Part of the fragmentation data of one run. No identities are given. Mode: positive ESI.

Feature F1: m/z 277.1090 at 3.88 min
ProductMz   norm. int.
=======================
105.070     0.06
162.097     0.07
177.116     0.07
199.075     0.05
211.079     0.18
216.946     0.10
225.095     0.08
234.956     0.84
235.956     0.05
236.950     0.08
237.094     0.06
252.967     0.21
258.967     0.05
277.109     1.00

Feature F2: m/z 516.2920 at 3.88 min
ProductMz   norm. int.
=======================
89.061      0.02
133.088     0.03
144.079     0.02
166.093     0.01
177.114     0.02
221.141     0.01
277.106     0.01
305.142     0.02
385.057     0.01
513.283     0.07
513.783     0.06
514.286     0.03
514.788     0.01
516.292     1.00

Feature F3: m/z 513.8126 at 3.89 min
ProductMz   norm. int.
=======================
89.061      0.93
133.088     1.00
144.079     0.66
166.094     0.31
177.116     0.72
221.143     0.29
240.117     0.18
251.086     0.23
277.107     0.19
303.124     0.16
305.137     0.24
491.269     0.22
511.265     0.17
511.295     0.24

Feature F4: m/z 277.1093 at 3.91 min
ProductMz   norm. int.
=======================
135.082     0.03
147.085     0.03
149.098     0.04
153.024     0.03
160.115     0.03
177.117     0.03
198.935     0.05
216.943     0.06
234.955     0.53
235.956     0.08
236.955     0.05
252.966     0.17
275.130     0.03
277.109     1.00

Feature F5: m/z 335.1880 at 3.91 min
ProductMz   norm. int.
=======================
107.051     0.01
169.088     0.01
181.054     0.02
215.025     0.01
225.047     0.01
233.969     0.01
245.075     0.01
250.942     0.02
258.968     0.04
276.975     0.01
283.092     0.01
312.934     0.01
333.172     0.07
335.188     1.00

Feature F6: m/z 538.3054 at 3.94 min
ProductMz   norm. int.
=======================
89.061      0.02
133.088     0.03
144.080     0.02
166.093     0.01
177.116     0.02
277.100     0.02
283.092     0.01
301.100     0.02
317.096     0.01
323.152     0.01
535.296     0.08
535.796     0.04
536.301     0.03
538.306     1.00

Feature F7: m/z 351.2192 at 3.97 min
ProductMz   norm. int.
=======================
105.036     0.01
167.073     0.01
181.053     0.01
209.082     0.01
235.092     0.01
237.114     0.01
251.130     0.02
259.090     0.01
277.100     0.01
291.119     0.01
333.211     0.03
349.168     0.15
349.204     0.26
351.220     1.00

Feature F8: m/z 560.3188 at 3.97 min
ProductMz   norm. int.
=======================
89.061      0.02
133.088     0.03
144.081     0.02
166.092     0.01
177.115     0.03
277.101     0.02
305.141     0.01
316.120     0.01
317.094     0.01
557.309     0.07
557.811     0.04
558.315     0.02
558.810     0.01
560.319     1.00

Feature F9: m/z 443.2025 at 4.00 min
ProductMz   norm. int.
=======================
225.117     0.08
233.078     0.06
241.079     0.29
247.088     0.08
259.089     0.58
260.094     0.10
261.107     0.07
277.101     1.00
278.104     0.11
295.113     0.07
385.197     0.05
440.244     0.08
441.217     0.31
441.251     0.31

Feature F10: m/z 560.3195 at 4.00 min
ProductMz   norm. int.
=======================
89.061      0.07
133.088     0.09
249.152     0.02
267.159     0.04
277.099     0.02
279.160     0.02
316.120     0.05
333.170     0.02
335.189     0.04
337.111     0.03
349.164     0.03
557.310     0.06
557.809     0.03
560.319     1.00

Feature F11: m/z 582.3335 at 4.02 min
ProductMz   norm. int.
=======================
89.061      0.03
133.088     0.05
144.080     0.03
166.094     0.01
177.114     0.02
188.106     0.01
221.145     0.01
249.149     0.01
335.186     0.01
579.323     0.08
579.825     0.04
580.328     0.03
580.824     0.01
582.334     1.00

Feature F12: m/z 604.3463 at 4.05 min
ProductMz   norm. int.
=======================
89.061      0.03
133.088     0.04
144.080     0.03
166.092     0.01
177.115     0.03
188.108     0.01
221.142     0.01
335.190     0.01
349.205     0.01
601.339     0.06
601.840     0.04
602.342     0.02
602.837     0.01
604.347     1.00

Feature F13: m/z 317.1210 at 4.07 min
ProductMz   norm. int.
=======================
98.977      0.36
107.050     1.00
116.987     0.19
149.062     0.19
159.000     0.22
177.010     0.23
183.000     0.14
189.010     0.14
195.024     0.10
201.011     0.23
219.021     0.29
249.033     0.10
267.095     0.13
315.181     0.12

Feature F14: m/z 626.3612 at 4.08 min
ProductMz   norm. int.
=======================
89.061      0.03
133.088     0.04
144.079     0.02
166.093     0.02
177.115     0.03
349.204     0.03
541.021     0.02
622.040     0.02
623.041     0.28
623.350     0.06
623.854     0.03
624.043     0.07
624.353     0.02
626.361     1.00

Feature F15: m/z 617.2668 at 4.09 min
ProductMz   norm. int.
=======================
89.061      0.07
133.089     0.08
144.081     0.06
177.116     0.07
349.205     0.05
393.978     0.06
455.995     0.05
475.999     0.08
477.995     0.10
540.014     0.32
558.024     0.11
614.312     0.05
615.255     0.05
617.267     1.00

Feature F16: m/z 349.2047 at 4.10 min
ProductMz   norm. int.
=======================
107.050     0.04
147.080     0.02
181.053     0.05
207.103     0.03
207.141     0.02
245.119     0.02
251.130     0.02
257.110     0.02
283.091     0.03
301.100     0.04
333.210     0.04
347.157     0.03
347.189     0.09
349.205     1.00

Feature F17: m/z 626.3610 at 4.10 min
ProductMz   norm. int.
=======================
89.061      0.03
133.088     0.06
144.080     0.04
151.042     0.05
349.206     0.04
479.003     0.03
540.016     0.03
541.018     0.08
622.038     0.04
623.042     0.77
623.351     0.07
624.045     0.23
624.353     0.03
626.362     1.00

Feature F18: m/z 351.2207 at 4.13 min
ProductMz   norm. int.
=======================
149.059     0.04
153.095     0.04
207.103     0.06
239.100     0.03
257.112     0.05
265.080     0.04
283.091     0.14
284.096     0.02
301.102     0.19
305.181     0.02
333.206     0.03
349.169     0.22
349.205     0.52
351.221     1.00

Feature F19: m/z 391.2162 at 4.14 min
ProductMz   norm. int.
=======================
227.130     0.04
235.098     0.04
245.143     0.03
251.128     0.07
273.106     0.02
283.089     0.02
301.100     0.02
333.169     0.03
373.207     0.14
374.210     0.03
375.220     0.02
389.200     0.07
389.259     0.49
391.217     1.00

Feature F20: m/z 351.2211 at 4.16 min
ProductMz   norm. int.
=======================
149.061     0.01
153.094     0.01
207.102     0.03
257.111     0.02
265.080     0.01
283.093     0.04
301.102     0.05
305.180     0.01
307.195     0.01
333.213     0.02
349.117     0.01
349.171     0.08
349.205     0.16
351.221     1.00

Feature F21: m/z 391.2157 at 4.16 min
ProductMz   norm. int.
=======================
107.051     0.01
125.099     0.02
189.115     0.02
227.131     0.05
235.098     0.03
247.092     0.01
251.131     0.08
333.176     0.04
335.193     0.02
373.203     0.07
375.225     0.02
389.203     0.09
389.259     1.00
391.216     0.61

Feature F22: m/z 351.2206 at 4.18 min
ProductMz   norm. int.
=======================
107.051     0.01
149.063     0.01
207.104     0.02
235.098     0.01
307.196     0.01
333.210     0.02
349.169     0.08
349.205     0.10
351.221     1.00

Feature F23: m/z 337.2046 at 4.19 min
ProductMz   norm. int.
=======================
107.052     0.03
135.085     0.01
137.061     0.01
137.098     0.01
149.058     0.02
215.065     0.01
245.069     0.01
250.944     0.02
258.969     0.03
259.095     0.01
275.123     0.01
319.190     0.01
335.189     0.42
337.205     1.00

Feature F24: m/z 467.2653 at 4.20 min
ProductMz   norm. int.
=======================
89.061      0.07
133.089     0.10
151.077     0.07
245.145     0.09
292.193     0.14
351.186     0.16
395.175     0.08
407.215     0.09
449.259     0.15
464.241     0.14
464.279     0.08
464.312     0.09
465.253     0.95
467.267     1.00

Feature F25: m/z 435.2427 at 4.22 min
ProductMz   norm. int.
=======================
167.070     0.02
289.100     0.04
335.191     0.02
351.187     0.02
375.188     0.02
377.206     0.02
417.233     0.03
417.268     0.03
419.246     0.02
432.230     0.02
432.307     0.02
433.226     0.31
433.259     0.15
435.244     1.00

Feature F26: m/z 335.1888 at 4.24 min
ProductMz   norm. int.
=======================
151.043     0.01
243.096     0.01
247.087     0.01
251.096     0.01
253.080     0.01
258.968     0.02
263.083     0.01
271.092     0.01
289.100     0.02
294.922     0.01
317.177     0.01
333.142     0.01
333.173     0.04
335.189     1.00

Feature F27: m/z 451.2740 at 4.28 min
ProductMz   norm. int.
=======================
123.083     0.04
151.078     0.04
191.107     0.04
209.082     0.04
265.109     0.04
333.174     0.03
335.153     0.04
335.190     0.08
393.228     0.04
433.234     0.03
433.261     0.04
449.226     0.30
449.259     0.51
451.273     1.00

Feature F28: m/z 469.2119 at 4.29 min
ProductMz   norm. int.
=======================
149.061     0.04
225.077     0.06
245.075     0.04
251.130     0.05
267.126     0.04
285.127     0.06
351.182     0.05
367.181     0.04
409.222     0.06
449.262     0.07
466.255     0.10
466.288     0.08
467.269     0.60
469.212     1.00

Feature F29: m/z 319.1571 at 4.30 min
ProductMz   norm. int.
=======================
107.086     0.07
123.083     0.07
133.029     0.11
193.104     0.07
203.072     1.00
204.074     0.16
205.082     0.09
209.074     0.08
217.086     0.08
245.080     0.14
261.108     0.10
317.143     0.11
317.181     0.10
319.157     0.36

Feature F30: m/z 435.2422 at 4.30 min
ProductMz   norm. int.
=======================
123.082     0.02
209.083     0.02
213.115     0.03
231.129     0.02
289.099     0.01
295.154     0.01
319.160     0.03
377.199     0.01
417.236     0.04
419.251     0.02
432.305     0.02
433.229     0.26
433.262     0.21
435.243     1.00

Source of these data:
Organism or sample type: Homo sapiens
MS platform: impact
Preparation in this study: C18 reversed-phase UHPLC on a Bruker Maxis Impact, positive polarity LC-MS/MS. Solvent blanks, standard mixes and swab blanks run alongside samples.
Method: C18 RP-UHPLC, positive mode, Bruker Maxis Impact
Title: SEED - Disease-associated microbial species, for disease diagnosis and preventionof Type I diabetes
